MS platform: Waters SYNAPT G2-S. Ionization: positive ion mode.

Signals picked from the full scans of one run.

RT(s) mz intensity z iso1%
253 214.907 2.6e2 - -
253 60.984 1.4e2 - -
254 219.926 1.9e2 - -
254 209.972 1.7e2 - -
254 219.047 1.5e2 - -
254 154.960 1.1e2 - -
254 275.878 7.3e1 - -
254 173.072 4.2e2 - -
254 429.218 1.8e2 - -
255 218.916 4.0e2 - -
255 114.962 2.4e2 - -
255 115.958 1.9e2 - -
255 194.942 1.6e2 - -
255 173.922 1.3e2 - -
255 266.875 1.2e2 - -
255 137.958 2.5e2 - -
255 104.005 2.3e2 - -
255 94.961 1.8e2 - -
255 118.082 1.7e2 - -
256 167.909 3.4e2 - -
256 268.896 3.0e2 - -
256 161.005 2.7e2 - -
256 138.958 2.5e2 - -
256 125.101 1.0e2 - -
256 138.945 5.8e1 - -
256 156.035 3.6e2 - -
256 166.951 3.0e2 - -
256 131.924 2.7e2 - -
256 191.927 2.5e2 - -
256 170.088 1.8e2 - -
256 247.878 1.4e2 - -
256 189.926 1.2e2 - -
256 142.956 1.5e2 - -
256 302.801 1.5e2 - -
256 157.954 8.9e1 - -
257 197.893 2.0e2 - -
257 262.847 1.9e2 - -
257 201.878 1.5e2 - -
257 155.967 1.4e2 - -
257 71.927 1.3e2 - -
257 149.015 2.2e2 - -
257 176.976 1.6e2 - -
257 97.957 1.3e2 - -
257 102.949 7.0e1 - -
258 193.909 1.9e2 - -
258 98.965 1.9e2 - -
258 140.991 1.4e2 - -
258 161.089 1.2e2 - -
258 260.877 6.8e1 - -
258 142.953 1.2e2 - -
258 208.933 4.5e2 - -
258 100.928 1.7e2 - -
258 196.903 1.7e2 - -
259 199.170 2.1e2 - -
259 184.915 1.4e2 - -
259 177.940 8.3e1 - -
259 193.919 3.3e2 - -
259 152.050 1.3e2 - -
259 189.915 1.0e2 - -
259 115.002 1.0e2 - -
259 272.866 8.1e1 - -
259 130.002 1.9e2 - -
259 157.995 9.5e1 - -
260 136.055 3.1e2 - -
260 138.983 1.9e2 - -
260 78.981 1.8e2 - -
260 105.949 9.4e1 - -
260 193.922 4.0e2 - -
260 114.958 1.7e2 - -
260 217.850 1.6e2 - -
260 186.917 1.2e2 - -
260 413.246 1.8e2 - -
260 165.904 1.5e2 - -
261 232.932 1.1e2 - -
261 186.913 9.8e1 - -
261 111.963 2.6e2 - -
261 139.958 2.1e2 - -
261 60.984 9.8e1 - -
261 260.924 9.3e1 - -
261 141.976 2.8e2 - -
261 131.076 2.0e2 - -
261 195.113 1.7e2 - -
261 273.878 1.3e2 - -
261 181.916 8.2e1 - -
261 260.872 7.7e1 - -
261 193.920 5.1e2 - -
261 191.927 4.8e2 - -
261 241.872 4.0e2 - -
261 218.919 2.1e2 - -
261 279.849 1.7e2 - -
261 140.061 1.2e2 - -
262 223.896 3.3e2 - -
262 143.954 1.6e2 - -
262 105.029 1.6e2 - -
262 347.798 8.4e1 - -
262 186.949 7.2e1 - -
264 275.877 2.0e2 - -
264 149.899 1.6e2 - -
264 246.853 3.6e2 - -
264 184.876 2.6e2 - -
264 258.870 1.9e2 - -
264 98.951 8.2e1 - -
264 136.915 7.8e1 - -
264 108.956 2.6e2 - -
264 124.950 1.7e2 - -
264 115.974 1.2e2 - -
265 247.880 1.6e2 - -
265 219.888 1.4e2 - -
265 157.995 7.9e1 - -
265 141.929 1.4e2 - -
265 105.957 7.5e1 - -
266 101.960 1.5e2 - -
266 184.916 9.2e1 - -
266 145.029 1.3e2 - -
266 161.089 1.2e2 - -
266 117.953 9.8e1 - -
266 218.855 8.9e1 - -
266 142.955 2.7e2 - -
266 149.017 2.5e2 - -
266 115.959 2.4e2 - -
266 192.930 1.7e2 - -
266 165.904 8.1e1 - -
266 116.970 3.2e2 - -
266 233.089 2.2e2 - -
266 219.043 2.1e2 - -
266 258.874 1.7e2 - -
266 187.917 1.3e2 - -
266 131.921 7.3e1 - -
266 413.245 2.3e2 - -
266 175.911 1.9e2 - -
266 262.845 1.8e2 - -
266 217.849 1.8e2 - -
267 236.927 2.8e2 - -
267 161.004 2.7e2 - -
267 111.086 1.4e2 - -
267 246.849 3.4e2 - -
267 144.975 1.6e2 - -
267 187.914 1.5e2 - -
267 177.949 1.4e2 - -
267 200.133 1.0e2 - -
267 185.912 8.3e1 - -
268 247.873 2.9e2 - -
268 214.909 2.6e2 - -
268 152.049 2.6e2 - -
268 130.059 2.0e2 - -
268 199.171 1.7e2 - -
268 138.984 1.2e2 - -
268 102.008 4.5e2 - -
268 167.909 4.4e2 - -
268 181.976 3.0e2 - -
268 173.923 1.5e2 - -
268 98.968 1.4e2 - -
268 275.872 1.2e2 - -
268 197.118 1.1e2 - -
268 170.089 9.9e1 - -
268 234.849 8.2e1 - -
268 179.055 7.2e1 - -
268 193.923 4.7e2 - -
268 136.925 4.3e2 - -
268 268.897 3.8e2 - -
268 131.077 1.2e2 - -
269 136.916 1.5e2 - -
269 137.958 2.9e2 - -
269 155.967 1.1e2 - -
269 295.822 8.5e1 - -
270 193.909 1.3e2 - -
270 347.798 1.0e2 - -
270 173.039 8.6e1 - -
270 171.141 2.3e2 - -
271 182.953 2.6e2 - -
271 138.958 2.2e2 - -
271 347.803 1.7e2 - -
271 179.981 1.6e2 - -
271 101.960 1.3e2 - -
271 156.883 1.3e2 - -
271 114.960 2.3e2 - -
271 200.136 1.5e2 - -
271 136.925 3.8e2 - -
271 191.134 1.3e2 - -
271 191.911 1.1e2 - -
272 173.072 4.8e2 - -
272 118.081 2.6e2 - -
272 121.966 1.7e2 - -
272 78.981 1.3e2 - -
272 197.118 7.4e1 - -
272 280.087 1.7e2 - -
272 111.963 1.7e2 - -
272 122.091 6.9e1 - -
273 126.071 6.7e1 - -
273 223.897 2.3e2 - -
273 149.899 1.9e2 - -
273 134.936 1.6e2 - -
273 192.930 1.1e2 - -
273 230.881 2.4e2 - -
273 131.925 1.8e2 - -
273 186.948 1.4e2 - -
273 104.004 4.0e2 - -
273 154.961 1.2e2 - -
273 244.852 1.0e2 - -
273 98.965 9.7e1 - -
